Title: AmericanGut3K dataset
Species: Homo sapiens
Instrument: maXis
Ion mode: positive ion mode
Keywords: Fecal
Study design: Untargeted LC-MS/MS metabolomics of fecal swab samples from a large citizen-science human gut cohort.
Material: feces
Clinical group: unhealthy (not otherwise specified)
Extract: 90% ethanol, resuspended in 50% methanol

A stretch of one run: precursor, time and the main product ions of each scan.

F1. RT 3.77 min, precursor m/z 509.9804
mz_values: [133.0867,89.0594,221.1379,254.1444,232.1290,177.1123,210.1177,215.1270,166.0915,188.1091,115.0772,248.8027,243.1530,144.0775]
intensity_values: [100,70,52,37,36,35,29,27,25,19,18,16,15,15]

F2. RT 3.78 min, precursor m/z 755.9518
mz_values: [755.9516,753.9741,753.4728,133.0873,177.1122,167.1095,747.9662,177.0921,744.9611,375.1931,232.1336,509.3376,745.4656,753.3950]
intensity_values: [100,94,85,66,66,45,40,39,34,30,29,29,26,26]

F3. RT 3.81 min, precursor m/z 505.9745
mz_values: [133.0852,89.0592,177.1113,146.0939,124.0826,80.0546,199.1256,155.0990,221.1334,87.0418,210.1151,81.0712,102.0645,131.0729]
intensity_values: [100,92,53,37,32,29,27,23,15,14,14,14,14,14]

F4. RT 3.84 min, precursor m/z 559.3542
mz_values: [215.1281,541.3224,523.3104,259.1562,89.0595,557.3102,133.0853,303.1805,216.1326,542.3229,221.1358,197.1184,125.0989,557.6418]
intensity_values: [100,16,16,15,15,12,10,8,7,7,6,5,5,4]

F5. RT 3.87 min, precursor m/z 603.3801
mz_values: [215.1279,603.3791,585.3513,133.0858,259.1539,216.1319,567.3346,303.1779,586.3515,89.0609,197.1157,304.1865,125.0960,347.2200]
intensity_values: [100,19,19,13,13,12,12,9,8,6,6,5,4,4]

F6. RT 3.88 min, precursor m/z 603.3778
mz_values: [215.1278,567.3389,585.3488,303.1792,259.1549,216.1314,603.3800,133.0871,586.3476,89.0583,347.2074,568.3504,177.1097,260.1546]
intensity_values: [100,13,12,11,10,9,8,7,7,6,5,5,4,4]

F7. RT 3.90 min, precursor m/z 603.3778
mz_values: [215.1277,259.1541,585.3479,603.3773,133.0857,303.1833,216.1316,177.1130,601.3271,567.3367,180.1025,586.3422,260.1549,523.3101]
intensity_values: [100,37,29,29,20,19,12,8,8,7,6,6,6,5]

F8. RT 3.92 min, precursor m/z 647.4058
mz_values: [215.1275,647.4034,303.1802,629.3716,259.1557,89.0598,216.1303,133.0856,611.3642,612.3608,197.1174,630.3886,177.1103,347.1994]
intensity_values: [100,23,20,16,15,13,11,10,9,7,6,6,5,5]

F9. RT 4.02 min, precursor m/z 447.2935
mz_values: [447.2932,403.1431,385.1388,426.1434,120.9643,279.0116,381.7941,99.0390,404.1527,226.0251,421.1524,324.1027,367.2592,143.0725]
intensity_values: [100,11,10,7,6,6,6,5,5,5,5,5,5,5]

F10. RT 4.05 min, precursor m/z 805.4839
mz_values: [215.1266,787.4797,133.0880,259.1508,89.0609,155.0744,81.0322,687.0840,232.1389,674.4330,303.1830,317.2118,685.3894,145.1005]
intensity_values: [100,30,24,23,21,20,19,17,17,16,16,15,15,14]

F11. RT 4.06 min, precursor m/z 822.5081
mz_values: [215.1292,822.5105,303.1776,216.1331,133.0852,413.1811,181.1064,373.2221,225.1888,716.3874,819.5045,743.7023,772.8961,111.0434]
intensity_values: [100,91,20,17,13,8,7,7,7,7,7,7,7,7]

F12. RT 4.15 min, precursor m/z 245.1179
mz_values: [245.1166,151.0756,119.0567,89.9141,173.0152,203.1016,88.0701,217.0891,121.0605,177.0565,196.0746,222.1881,226.1785,228.2258]
intensity_values: [100,55,16,13,12,12,11,11,10,9,9,9,8,7]

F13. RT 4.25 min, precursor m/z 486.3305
mz_values: [143.1061,469.3000,89.0602,433.1895,144.1094,189.1642,201.0926,251.8188,227.1324,87.0483,194.0103,381.2568,484.2129,191.1424]
intensity_values: [100,29,17,15,15,11,10,10,9,9,9,9,8,8]

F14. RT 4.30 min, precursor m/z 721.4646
mz_values: [361.2369,362.2372,359.2223,207.1373,360.2289,365.1766,341.2128,267.1770,643.3987,348.1674,719.4247,199.1299,171.1188,159.1192]
intensity_values: [100,23,10,8,7,7,6,5,4,4,4,3,3,3]

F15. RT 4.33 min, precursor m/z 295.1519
mz_values: [295.1532,235.1339,189.0992,95.0825,153.1319,83.0855,148.0374,133.0640,136.1178,213.1475,182.0512,293.1677,173.9520,269.0768]
intensity_values: [100,15,10,8,7,7,7,6,5,5,5,5,4,4]

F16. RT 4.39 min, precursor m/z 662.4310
mz_values: [143.1062,662.4368,645.4109,87.0435,213.1236,144.1139,133.0872,231.1980,257.9116,551.3033,161.0303,222.1414,431.1263,193.0546]
intensity_values: [100,67,15,11,10,9,8,8,7,7,7,7,7,6]

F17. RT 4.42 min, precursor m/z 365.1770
mz_values: [347.1705,185.0276,131.0839,199.0423,365.1748,247.1339,213.0590,171.0106,81.0723,132.0114,86.1039,307.1662,348.1659,255.1132]
intensity_values: [100,49,29,27,27,26,26,24,21,17,16,15,15,15]

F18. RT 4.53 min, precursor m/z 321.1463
mz_values: [321.1469,287.2028,319.1854,215.0905,261.1581,297.1596,270.8244,299.2178,302.1783,304.1089,91.0531,135.0814,261.1869,161.0978]
intensity_values: [100,12,10,10,8,8,8,8,8,7,7,7,6,6]

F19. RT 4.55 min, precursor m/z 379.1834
mz_values: [361.1817,181.1581,377.2304,319.1507,357.2124,261.1465,177.1234,283.1361,301.2081,121.1032,202.0868,227.1351,285.0054,376.1756]
intensity_values: [100,49,39,38,30,30,28,24,22,21,21,20,20,20]

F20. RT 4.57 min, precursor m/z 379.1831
mz_values: [379.1781,319.1530,377.1919,361.1770,300.1910,171.0325,177.1321,159.1156,294.9898,135.1203,279.2294,121.1040,181.0663,237.1483]
intensity_values: [100,39,24,19,15,12,12,11,11,11,11,10,10,10]

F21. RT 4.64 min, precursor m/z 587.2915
mz_values: [587.2863,299.1443,584.2280,585.2545,240.1253,260.1555,464.2072,333.1736,487.2197,177.1171,300.1414,87.0473,584.2980,263.0896]
intensity_values: [100,51,18,14,12,11,11,11,10,10,10,9,9,8]

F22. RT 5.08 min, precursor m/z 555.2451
mz_values: [555.2477,173.1346,553.2607,495.2189,496.2195,171.1393,174.1326,423.2172,525.2474,493.2480,435.2004,526.2441,494.2406,467.2003]
intensity_values: [100,28,27,21,11,10,8,6,5,5,4,4,4,4]

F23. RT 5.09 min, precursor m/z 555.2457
mz_values: [555.2480,553.2629,495.2215,435.2047,173.1338,493.2441,433.2210,81.0681,174.1387,373.1934,232.1781,313.1760,496.2152,527.2651]
intensity_values: [100,57,17,13,11,10,9,5,4,4,4,4,3,3]

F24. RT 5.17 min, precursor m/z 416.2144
mz_values: [119.0854,135.0804,120.0884,121.1023,281.1309,221.1572,414.1670,129.0563,80.0109,341.1939,380.1424,306.0471,87.0449,295.1202]
intensity_values: [100,20,11,4,3,3,3,3,3,3,2,2,2,2]

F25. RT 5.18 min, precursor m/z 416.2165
mz_values: [119.0853,135.0812,120.0880,391.1451,281.1381,341.1994,416.2118,221.1512,282.1385,133.0636,258.9993,409.1672,392.1517,414.1660]
intensity_values: [100,20,16,5,4,3,3,3,3,3,3,2,2,2]

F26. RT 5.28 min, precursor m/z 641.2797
mz_values: [641.2789,639.2996,581.2543,521.2330,199.1490,129.0714,519.2590,579.2719,639.2447,313.2933,582.2565,461.2135,131.0840,257.1881]
intensity_values: [100,67,25,18,14,12,10,8,6,6,6,6,5,5]

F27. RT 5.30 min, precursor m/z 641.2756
mz_values: [639.2961,641.2805,199.1488,581.2590,579.2729,131.0844,257.1887,313.2715,521.2281,239.1794,580.2858,461.2180,327.2042,259.1729]
intensity_values: [100,80,39,31,23,14,13,11,11,10,9,9,8,8]

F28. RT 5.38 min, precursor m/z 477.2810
mz_values: [335.2566,423.1759,336.2608,405.1620,477.2823,428.1799,387.1533,458.2650,261.2200,240.9843,277.0008,459.2732,424.1743,304.2664]
intensity_values: [100,33,25,23,23,22,14,13,12,11,11,11,10,10]

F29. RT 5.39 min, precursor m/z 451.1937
mz_values: [311.2594,312.2627,428.1793,405.1639,444.1485,426.1416,219.2115,434.2548,280.2676,277.0061,391.2201,309.2649,387.1447,117.0683]
intensity_values: [100,17,12,10,8,8,7,7,6,5,5,5,5,4]

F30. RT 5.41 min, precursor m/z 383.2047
mz_values: [383.2043,185.1171,381.2367,173.1333,323.1910,107.0834,171.1461,187.1126,196.0733,111.0829,381.1859,257.1198,86.0595,187.1496]
intensity_values: [100,18,16,11,11,9,9,9,9,8,8,7,7,7]

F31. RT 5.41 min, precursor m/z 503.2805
mz_values: [503.2839,247.1651,427.2309,435.1406,80.0570,427.1447,145.1033,379.1343,487.2553,219.1856,407.2308,316.2594,83.0507,227.0074]
intensity_values: [100,12,10,8,7,7,7,7,7,7,7,6,6,6]

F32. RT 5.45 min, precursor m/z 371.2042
mz_values: [371.2044,177.0552,149.0614,175.0774,151.0730,369.1340,249.1837,146.0317,285.1113,301.1401,167.0858,145.0314,241.1991,118.0017]
intensity_values: [100,27,23,21,18,16,15,15,14,13,13,12,12,11]

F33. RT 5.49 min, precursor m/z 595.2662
mz_values: [595.2746,274.1913,535.2421,89.0603,339.2917,109.1027,161.0973,281.1625,384.2042,538.2658,337.2094,415.2122,515.2804,247.1684]
intensity_values: [100,19,16,15,12,10,10,10,10,9,9,9,9,8]

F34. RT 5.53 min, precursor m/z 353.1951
mz_values: [353.1960,293.1716,313.1833,331.1952,159.0050,351.2751,245.9456,205.1032,193.1445,106.0744,130.0756,342.1842,190.0531,336.2836]
intensity_values: [100,47,27,23,15,12,11,11,10,9,9,9,8,8]

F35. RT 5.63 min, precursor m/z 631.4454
mz_values: [199.1700,200.1729,631.4468,613.4136,89.0599,614.4144,133.0869,331.2479,177.1118]
intensity_values: [100,14,13,10,6,5,5,2,2]

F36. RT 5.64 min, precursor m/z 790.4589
mz_values: [693.4792,199.1702,694.4802,695.4841,200.1722,133.0845,193.0489,177.1134,689.5211,89.0593,675.4637,386.0994,710.4493,690.5344]
intensity_values: [100,42,33,11,8,6,5,4,4,4,3,3,2,2]

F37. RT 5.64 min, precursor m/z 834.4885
mz_values: [737.5023,738.5053,199.1700,739.5140,733.5532,510.2559,133.0859,817.4650,155.0672,471.3272,177.1109,267.1725,523.2722,177.0527]
intensity_values: [100,47,20,15,6,6,4,3,3,3,2,2,2,2]

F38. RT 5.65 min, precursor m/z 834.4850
mz_values: [737.5007,738.5055,739.5018,199.1705,733.5512,734.5569,133.0860,759.5432,740.5087,295.2358]
intensity_values: [100,32,10,10,6,5,3,3,2,2]

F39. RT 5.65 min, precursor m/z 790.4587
mz_values: [693.4775,694.4783,199.1689,695.4834,133.0876,89.0607,675.4659,385.0884,774.4245,689.5223,309.2173,715.5233,709.4355,257.2469]
intensity_values: [100,44,23,10,7,5,5,4,4,3,3,3,2,2]

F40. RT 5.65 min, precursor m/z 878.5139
mz_values: [781.5257,782.5312,783.5392,763.5182,199.1687,777.5878,861.4998,133.0822,776.5844,781.4483,200.1742,177.1155,594.6530,213.1154]
intensity_values: [100,44,15,7,6,5,4,3,3,3,3,3,3,3]

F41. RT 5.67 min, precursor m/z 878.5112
mz_values: [781.5294,782.5337,783.5324,89.0607,777.5764,763.5144,803.5739,776.5670,760.5387,197.1352,778.5701]
intensity_values: [100,35,13,4,3,3,3,3,2,2,2]

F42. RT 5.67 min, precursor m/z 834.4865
mz_values: [737.5027,738.5079,739.5090,89.0595,133.0848,733.5429,737.3948,199.1686,155.0695,740.5239]
intensity_values: [100,40,8,6,4,3,3,3,3,3]

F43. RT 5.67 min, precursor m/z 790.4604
mz_values: [693.4767,694.4785,199.1691,133.0869,689.5184,695.4838,121.0996,693.4085,233.0674,149.0236,251.1739,113.0623,175.1194,145.1015]
intensity_values: [100,43,13,5,5,4,3,3,3,2,2,2,2,2]

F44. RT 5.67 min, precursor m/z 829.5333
mz_values: [737.5032,732.5493,738.5043,733.5524,825.3386,827.4132,825.4881,826.3740,213.2199,173.0812,734.5474,89.0614,305.2285,767.4709]
intensity_values: [100,36,17,15,10,9,8,7,7,6,5,5,5,5]

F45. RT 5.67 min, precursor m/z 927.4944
mz_values: [927.4963,826.5566,827.5573,847.5837,825.5522,808.5443,848.6071,807.5474,923.4772,336.8597,155.0700,703.7242,805.9826,298.1575]
intensity_values: [100,82,31,19,11,10,7,7,6,5,5,5,5,5]

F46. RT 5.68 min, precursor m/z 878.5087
mz_values: [781.5274,782.5326,783.5435,777.5859,784.5375,147.1190,778.5813,155.0706,181.1000,781.4525]
intensity_values: [100,37,10,4,3,3,3,2,2,2]

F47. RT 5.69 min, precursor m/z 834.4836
mz_values: [737.5026,738.5068,739.5041,734.5450,89.0593,737.4033,759.5271,509.3234,221.1425,199.1740,733.5432,133.0843,507.2675,173.0793]
intensity_values: [100,37,11,4,3,3,3,2,2,2,2,2,2,2]

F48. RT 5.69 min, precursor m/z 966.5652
mz_values: [869.5795,870.5822,871.5894,865.6320,891.6381,872.5930,885.5587,133.0833,851.5726,313.2759,872.5305,177.1118,780.4577,866.6370]
intensity_values: [100,34,12,11,6,5,5,4,4,4,4,3,3,3]

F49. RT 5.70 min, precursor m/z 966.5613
mz_values: [869.5790,870.5870,871.5843,133.0881,891.6168,865.6303,949.5438,155.0670,177.1102,866.6359,624.3140,169.1049,872.5962,466.2988]
intensity_values: [100,41,12,8,7,7,5,5,4,4,4,3,3,3]

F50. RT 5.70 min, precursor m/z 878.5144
mz_values: [781.5284,782.5336,783.5267,777.5792,784.5281,149.0955,782.4676,397.2518,133.0877,177.1144,763.5159,515.3002,861.4871,175.1466]
intensity_values: [100,47,9,6,6,5,5,4,4,4,4,4,4,4]

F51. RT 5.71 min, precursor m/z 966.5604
mz_values: [869.5811,870.5865,871.5842,865.6241,133.0862,141.0541,869.4042,950.5403,945.5881,142.9419,885.5485,949.5105,745.3989,178.1136]
intensity_values: [100,60,19,9,7,5,5,4,4,4,4,4,4,4]

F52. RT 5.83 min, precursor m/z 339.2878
mz_values: [339.2909,83.0885,323.2457,133.1013,153.1272,93.0317,143.0891,163.1461,127.0744,161.1321,278.9108,337.2349,81.0688,93.0707]
intensity_values: [100,21,13,10,9,9,8,8,8,8,8,8,7,7]

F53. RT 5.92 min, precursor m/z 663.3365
mz_values: [663.3356,583.4402,660.4932,661.4897,89.0608,133.0835,177.1103,643.4647,584.4485,543.3851,544.3950,585.3201,561.4122,563.4086]
intensity_values: [100,16,12,8,7,6,5,5,5,4,4,3,3,3]

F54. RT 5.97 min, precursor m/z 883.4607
mz_values: [883.4664,782.5318,783.5378,781.5339,763.5135,803.5693,177.1132,133.0865,804.5708,764.5228,784.5380,881.4503,89.0624,881.5272]
intensity_values: [100,38,22,10,8,6,3,3,3,3,3,3,3,2]

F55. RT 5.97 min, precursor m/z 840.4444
mz_values: [840.4460,719.4931,759.5509,739.5058,502.2927,760.5406,781.3638,737.5021,779.3829,133.0839,720.5034,740.5093,738.5046,721.3504]
intensity_values: [100,17,16,14,10,10,9,8,8,7,6,5,5,5]

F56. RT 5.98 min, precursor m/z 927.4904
mz_values: [927.4930,826.5640,827.5565,925.4368,825.5620,807.5444,847.6081,89.0614,808.5482,848.6082,865.4137,828.5642,133.0894,867.4147]
intensity_values: [100,50,20,11,11,10,7,6,6,6,5,5,3,3]

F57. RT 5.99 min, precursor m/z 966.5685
mz_values: [869.5811,870.5851,865.6243,871.5847,866.6425,869.4990,891.6397,870.5082,872.6052,851.5692,949.5195,891.5964,195.1136,867.6368]
intensity_values: [100,40,14,13,5,5,5,5,4,4,3,3,2,2]

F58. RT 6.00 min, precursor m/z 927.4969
mz_values: [927.4947,826.5584,827.5663,847.5975,848.6033,825.5547,925.4424,807.5414,828.5678,867.4152,480.3108,89.0604,747.3564,133.0858]
intensity_values: [100,37,17,12,11,10,9,6,5,4,3,3,2,2]

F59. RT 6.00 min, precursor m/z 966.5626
mz_values: [869.5847,870.5879,871.5866,865.6271,851.5724,891.6349,866.6400,872.5916,155.0690,177.1131]
intensity_values: [100,40,14,7,6,3,3,2,2,2]

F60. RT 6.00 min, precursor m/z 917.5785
mz_values: [825.5527,820.6008,826.5628,821.6041,133.0855,577.1341,89.0600,177.1129,822.6050,803.5778,149.0231,578.1403,823.6215,155.0722]
intensity_values: [100,29,29,21,11,7,5,5,5,5,4,3,3,3]
